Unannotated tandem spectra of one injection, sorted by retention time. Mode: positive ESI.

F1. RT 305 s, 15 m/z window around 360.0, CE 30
57.071:14.2;69.071:18.3;75.027:25.7;81.070:23.7;
93.037:100.0;95.086:24.0;107.053:21.7;109.101:18.8;
115.033:28.9;323.277:18.3

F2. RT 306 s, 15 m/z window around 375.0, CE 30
57.071:15.1;72.081:100.0;75.027:11.6;81.070:13.0;
91.058:34.1;93.037:32.4;95.086:15.3;109.101:13.2;
372.232:75.0;373.235:24.3

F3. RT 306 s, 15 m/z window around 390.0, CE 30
57.071:32.7;69.071:37.0;81.070:26.1;109.102:24.9;
149.023:100.0;197.201:33.8;337.109:28.7;377.354:25.1;
383.151:66.0;385.151:35.9

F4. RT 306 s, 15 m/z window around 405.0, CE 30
58.066:9.8;70.066:18.8;72.081:8.7;98.084:15.2;
100.076:22.0;100.112:45.8;143.118:68.7;171.149:76.6;
404.155:100.0;405.158:24.0

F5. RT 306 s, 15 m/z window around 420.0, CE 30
57.071:59.2;69.071:18.3;71.086:100.0;85.102:43.0;
93.037:16.8;95.086:17.9;119.086:71.7;127.148:16.2;
149.023:84.4;420.149:44.1

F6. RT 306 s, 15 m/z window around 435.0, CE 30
57.071:56.5;58.066:66.7;69.071:46.1;81.070:31.5;
90.977:42.9;93.037:36.0;95.086:38.9;100.112:100.0;
109.101:31.2;226.952:30.8

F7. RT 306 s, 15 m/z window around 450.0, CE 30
149.024:22.7;154.050:15.9;165.091:38.7;428.134:100.0;
429.137:32.4;430.148:14.3;445.160:66.5;446.163:27.6;
448.161:26.5;450.158:15.5

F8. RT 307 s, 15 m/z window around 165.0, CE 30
56.943:33.8;72.938:52.0;90.948:87.1;104.964:99.2;
108.959:32.1;109.065:31.2;122.974:100.0;132.958:70.3;
150.969:48.8;163.039:52.8

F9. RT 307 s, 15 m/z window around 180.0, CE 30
79.022:53.6;119.951:44.2;132.959:60.5;134.956:66.2;
149.023:45.8;150.951:100.0;152.967:67.1;159.013:46.7;
163.977:49.5;168.961:57.4

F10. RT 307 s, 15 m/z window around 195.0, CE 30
55.055:18.7;57.071:24.0;69.071:100.0;74.097:26.1;
95.086:25.0;107.086:18.8;111.117:70.2;135.044:24.0;
191.143:31.3;194.117:33.2

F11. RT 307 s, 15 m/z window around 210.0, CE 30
57.071:57.7;81.070:46.6;95.050:42.8;95.086:49.0;
109.101:38.7;141.000:62.6;149.023:100.0;150.951:38.1;
191.143:47.5;202.964:89.3

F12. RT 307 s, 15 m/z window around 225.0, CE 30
57.071:22.1;90.977:17.0;93.070:27.7;95.049:19.0;
95.086:15.9;141.000:14.2;165.055:16.4;223.076:100.0;
224.128:45.0;225.042:32.7

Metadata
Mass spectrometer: Thermo Q Exactive Orbitrap
Run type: standard
Material: small molecule standard mixes
Method: positive ion mode, C18 reversed phase
Run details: pulldowngroup: standards; sample source: standards (STD); chromatography: Reversed phase; Thermo Hypersil GOLD aQ C18 (100 x 2.1mm,1.9um)
Project: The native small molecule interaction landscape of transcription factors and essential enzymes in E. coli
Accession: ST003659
